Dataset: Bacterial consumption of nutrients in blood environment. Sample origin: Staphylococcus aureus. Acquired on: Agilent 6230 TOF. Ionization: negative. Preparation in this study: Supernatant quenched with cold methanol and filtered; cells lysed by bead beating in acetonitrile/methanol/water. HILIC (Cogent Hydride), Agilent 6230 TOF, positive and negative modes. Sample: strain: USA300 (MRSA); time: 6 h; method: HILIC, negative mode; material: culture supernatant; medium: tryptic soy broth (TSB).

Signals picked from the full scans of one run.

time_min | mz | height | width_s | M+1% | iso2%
11.77 | 279.068 | 7.9e3 | 18 | - | -
11.77 | 342.140 | 7.6e3 | 16 | - | -
11.77 | 248.040 | 6.0e3 | 24 | - | -
11.79 | 855.492 | 3.2e4 | 10 | 49 | 22
11.79 | 367.151 | 2.3e4 | 7 | - | -
11.79 | 490.244 | 2.1e4 | 8 | - | -
11.79 | 353.157 | 1.8e4 | 11 | - | -
11.79 | 600.321 | 1.3e4 | 10 | - | -
11.79 | 287.170 | 7.2e3 | 7 | - | -
11.79 | 801.366 | 6.7e3 | 14 | - | -
11.79 | 529.214 | 5.6e3 | 10 | - | -
11.80 | 704.308 | 1.5e4 | 15 | - | -
11.80 | 394.186 | 1.3e4 | 16 | - | -
11.80 | 691.378 | 8.9e3 | 7 | - | -
11.80 | 410.195 | 8.8e3 | 16 | - | -
11.80 | 513.300 | 8.0e3 | 15 | - | -
11.80 | 350.181 | 7.3e3 | 12 | - | -
11.82 | 580.203 | 4.2e4 | 10 | 27 | -
11.82 | 346.123 | 3.8e4 | 11 | - | -
11.82 | 408.201 | 2.6e4 | 19 | - | -
11.82 | 470.225 | 2.2e4 | 11 | - | -
11.82 | 502.189 | 2.2e4 | 16 | - | -
11.82 | 504.190 | 1.2e4 | 7 | - | -
11.82 | 323.147 | 1.0e4 | 11 | - | -
11.82 | 889.462 | 1.0e4 | 6 | 49 | -
11.82 | 355.155 | 7.3e3 | 9 | - | -
11.82 | 282.960 | 6.9e3 | 21 | - | -
11.82 | 570.177 | 6.8e3 | 12 | - | -
11.82 | 529.209 | 6.7e3 | 10 | - | -
11.82 | 386.160 | 6.5e3 | 8 | - | -
11.82 | 396.183 | 5.8e3 | 8 | - | -
11.84 | 682.326 | 3.9e4 | 12 | 44 | 20
11.84 | 512.218 | 2.0e4 | 12 | 30 | 20
11.84 | 542.212 | 7.3e3 | 15 | - | -
11.84 | 464.202 | 7.3e3 | 15 | - | -
11.84 | 771.282 | 7.2e3 | 9 | 62 | -
11.84 | 752.384 | 6.7e3 | 10 | - | -
11.84 | 911.444 | 6.3e3 | 5 | - | -
11.84 | 753.378 | 5.9e3 | 7 | - | -
11.85 | 370.088 | 3.5e4 | 9 | 19 | -
11.85 | 370.140 | 1.7e4 | 9 | 37 | -
11.85 | 424.197 | 1.5e4 | 9 | - | -
11.85 | 749.296 | 1.4e4 | 9 | 39 | -
11.85 | 438.075 | 1.2e4 | 8 | - | -
11.85 | 1042.503 | 1.2e4 | 10 | 55 | -
11.85 | 701.332 | 1.1e4 | 6 | - | -
11.85 | 440.209 | 8.2e3 | 23 | - | -
11.85 | 716.323 | 7.2e3 | 10 | 66 | -
11.85 | 1064.483 | 7.1e3 | 11 | 73 | -
11.85 | 506.062 | 5.5e3 | 7 | - | -
11.87 | 494.195 | 1.9e4 | 7 | - | -
11.87 | 360.058 | 1.9e4 | 8 | - | -
11.87 | 339.137 | 1.8e4 | 9 | - | -
11.87 | 531.260 | 1.7e4 | 11 | - | -
11.87 | 355.085 | 1.2e4 | 18 | 30 | -
11.87 | 354.063 | 1.1e4 | 8 | - | -
11.87 | 428.048 | 7.7e3 | 9 | - | -
11.87 | 629.259 | 6.3e3 | 11 | - | -
11.87 | 362.057 | 6.1e3 | 8 | - | -
11.87 | 413.175 | 6.1e3 | 17 | - | -
11.87 | 495.217 | 6.0e3 | 10 | - | -
11.87 | 850.343 | 5.8e3 | 8 | - | -
11.87 | 552.155 | 5.7e3 | 7 | - | -
11.87 | 549.179 | 5.5e3 | 4 | - | -
11.87 | 350.030 | 5.5e3 | 4 | - | -
11.89 | 316.112 | 1.4e4 | 11 | 26 | -
11.89 | 383.164 | 1.3e4 | 8 | 29 | -
11.89 | 240.091 | 1.1e4 | 27 | - | -
11.90 | 134.889 | 3.0e4 | 11 | - | -
11.90 | 202.118 | 1.7e4 | 16 | - | -
11.90 | 306.083 | 7.7e3 | 10 | - | -
11.90 | 378.186 | 7.2e3 | 30 | - | -
11.90 | 399.165 | 6.9e3 | 12 | - | -
11.90 | 270.958 | 5.5e3 | 24 | - | -
11.92 | 144.922 | 4.2e4 | 52 | 16 | -
11.92 | 369.152 | 9.6e3 | 10 | - | -
11.95 | 318.096 | 4.3e4 | 10 | 18 | 38
11.95 | 520.220 | 1.2e4 | 11 | - | -
11.95 | 396.113 | 1.1e4 | 10 | - | -
11.95 | 913.461 | 5.8e3 | 6 | - | -
11.97 | 176.825 | 4.6e4 | 11 | - | -
11.97 | 237.983 | 3.8e4 | 42 | 13 | -
11.97 | 173.830 | 2.5e4 | 11 | - | -
11.97 | 182.859 | 1.7e4 | 11 | - | -
11.97 | 248.849 | 1.1e4 | 11 | - | -
11.97 | 175.827 | 9.2e3 | 11 | - | -
11.97 | 184.857 | 7.4e3 | 12 | - | -
11.97 | 250.847 | 7.2e3 | 7 | - | -
11.99 | 180.861 | 2.2e4 | 12 | - | -
11.99 | 178.862 | 2.1e4 | 13 | - | -
11.99 | 246.852 | 8.7e3 | 11 | - | -
11.99 | 148.949 | 6.4e3 | 16 | - | -
11.99 | 216.934 | 5.7e3 | 11 | - | -
12.00 | 138.867 | 5.7e3 | 16 | - | -
12.02 | 778.481 | 1.2e4 | 14 | 40 | -
12.02 | 126.880 | 1.1e4 | 13 | - | -
12.02 | 388.185 | 8.6e3 | 14 | - | -
12.02 | 173.926 | 7.5e3 | 23 | - | -
12.02 | 190.927 | 6.7e3 | 20 | - | -
12.04 | 1038.000 | 6.2e3 | 37 | - | -
12.05 | 174.955 | 3.3e4 | 15 | - | -
12.05 | 164.933 | 1.8e4 | 6 | - | -
12.05 | 242.942 | 8.5e3 | 19 | - | -
12.05 | 128.877 | 6.5e3 | 15 | - | -
12.05 | 166.924 | 6.2e3 | 29 | - | -
12.07 | 760.398 | 2.0e4 | 13 | - | -
12.07 | 238.857 | 1.9e4 | 33 | - | -
12.07 | 240.854 | 1.2e4 | 33 | - | -
12.09 | 187.860 | 8.1e3 | 33 | - | -
12.10 | 402.198 | 3.3e4 | 16 | 25 | -
12.10 | 800.429 | 2.2e4 | 12 | 52 | -
12.10 | 551.279 | 1.1e4 | 14 | - | -
12.12 | 384.224 | 4.3e4 | 12 | 25 | -
12.12 | 519.269 | 1.7e4 | 15 | 40 | 44
12.12 | 541.252 | 1.5e4 | 14 | 34 | 42
12.12 | 858.388 | 1.3e4 | 13 | 52 | 43
12.12 | 836.414 | 1.1e4 | 13 | 51 | 46
12.12 | 442.183 | 1.0e4 | 14 | - | -
12.12 | 606.281 | 9.6e3 | 29 | - | -
12.12 | 90.137 | 9.2e3 | 13 | - | -
12.12 | 520.199 | 9.1e3 | 7 | - | -
12.12 | 647.334 | 8.9e3 | 11 | 43 | -
12.12 | 452.213 | 8.1e3 | 14 | - | -
12.12 | 868.417 | 7.9e3 | 13 | 55 | -
12.12 | 339.143 | 7.2e3 | 15 | - | -
12.12 | 622.320 | 6.8e3 | 14 | - | -
12.12 | 597.283 | 5.7e3 | 8 | - | -
12.14 | 420.200 | 2.7e4 | 14 | 27 | 42
12.14 | 995.494 | 1.8e4 | 11 | 53 | 22
12.14 | 498.215 | 1.3e4 | 11 | - | -
12.14 | 748.311 | 1.0e4 | 8 | 52 | -
12.15 | 761.407 | 1.0e4 | 16 | 39 | -
12.17 | 637.315 | 8.9e3 | 11 | 42 | -
12.17 | 591.309 | 8.1e3 | 11 | - | -
12.17 | 178.859 | 6.5e3 | 8 | - | -
12.17 | 137.007 | 5.7e3 | 24 | - | -
12.19 | 523.324 | 4.5e4 | 12 | 32 | 9
12.19 | 581.278 | 1.1e4 | 17 | 47 | -
12.19 | 849.356 | 7.2e3 | 8 | - | -
12.19 | 297.110 | 5.8e3 | 9 | - | -
12.20 | 559.300 | 2.0e4 | 14 | 44 | 42
12.20 | 295.110 | 1.7e4 | 12 | - | -
12.20 | 251.113 | 1.7e4 | 14 | 17 | -
12.20 | 259.140 | 1.2e4 | 10 | - | -
12.20 | 502.225 | 8.4e3 | 10 | - | -
12.22 | 349.163 | 9.7e3 | 14 | 24 | 39
12.22 | 287.090 | 7.5e3 | 16 | - | -
12.22 | 418.147 | 5.8e3 | 12 | - | -
12.22 | 189.857 | 5.6e3 | 33 | - | -
12.24 | 360.187 | 2.6e4 | 9 | 21 | -
12.24 | 721.385 | 7.4e3 | 15 | - | -
12.25 | 396.164 | 2.5e4 | 10 | 19 | 37
12.25 | 740.332 | 2.2e4 | 10 | 45 | -
12.25 | 537.263 | 8.6e3 | 16 | - | -
12.25 | 491.239 | 6.6e3 | 13 | - | -
12.25 | 598.285 | 6.2e3 | 12 | - | -
12.27 | 309.132 | 2.1e4 | 9 | - | -
12.27 | 527.236 | 1.6e4 | 14 | 30 | 42
12.27 | 273.155 | 1.5e4 | 8 | - | -
12.27 | 583.273 | 8.5e3 | 16 | 49 | -
12.27 | 798.292 | 7.9e3 | 11 | 60 | 54
12.27 | 410.181 | 7.2e3 | 15 | - | -
12.27 | 311.135 | 6.6e3 | 6 | - | -
12.27 | 511.252 | 5.8e3 | 9 | - | -
12.27 | 645.339 | 5.8e3 | 15 | - | -
12.27 | 729.356 | 5.5e3 | 12 | - | -
12.29 | 693.333 | 1.1e4 | 9 | 47 | -
12.29 | 707.373 | 8.1e3 | 14 | 41 | -
12.29 | 505.252 | 6.3e3 | 12 | 48 | -
12.30 | 546.278 | 1.2e4 | 13 | 32 | -
12.32 | 134.889 | 3.3e4 | 17 | 12 | 37
12.32 | 267.121 | 6.6e3 | 15 | - | -
12.32 | 829.384 | 6.6e3 | 10 | 54 | -
12.34 | 161.841 | 1.7e4 | 34 | - | -
12.34 | 631.329 | 7.1e3 | 15 | 41 | -
12.34 | 366.151 | 5.9e3 | 19 | - | -
12.34 | 592.287 | 5.6e3 | 11 | - | -
12.35 | 745.324 | 1.2e4 | 8 | 39 | -
12.35 | 483.199 | 8.8e3 | 9 | - | -
12.35 | 937.416 | 7.1e3 | 9 | 50 | -
12.35 | 797.279 | 5.6e3 | 9 | - | -
12.35 | 624.368 | 5.5e3 | 15 | - | -
12.37 | 735.295 | 2.9e4 | 8 | 38 | 40
12.37 | 793.254 | 8.7e3 | 7 | - | -
12.37 | 775.304 | 8.7e3 | 6 | 44 | -
12.37 | 915.434 | 7.9e3 | 8 | 53 | -
12.37 | 762.348 | 6.1e3 | 7 | - | -
12.37 | 795.253 | 5.9e3 | 8 | 40 | -
12.37 | 803.284 | 5.9e3 | 9 | - | -
12.37 | 543.285 | 5.7e3 | 7 | - | -
12.39 | 155.865 | 6.7e3 | 27 | - | -
12.39 | 524.221 | 6.5e3 | 6 | - | -
12.40 | 197.807 | 1.2e4 | 17 | - | -
12.42 | 255.821 | 2.3e4 | 18 | 13 | -
12.42 | 195.810 | 1.0e4 | 15 | - | -
12.42 | 259.815 | 9.4e3 | 16 | - | -
12.42 | 205.838 | 9.2e3 | 27 | - | -
12.42 | 1138.564 | 6.2e3 | 7 | 55 | 58
12.44 | 132.867 | 4.5e4 | 52 | - | -
12.44 | 158.845 | 4.2e4 | 34 | - | -
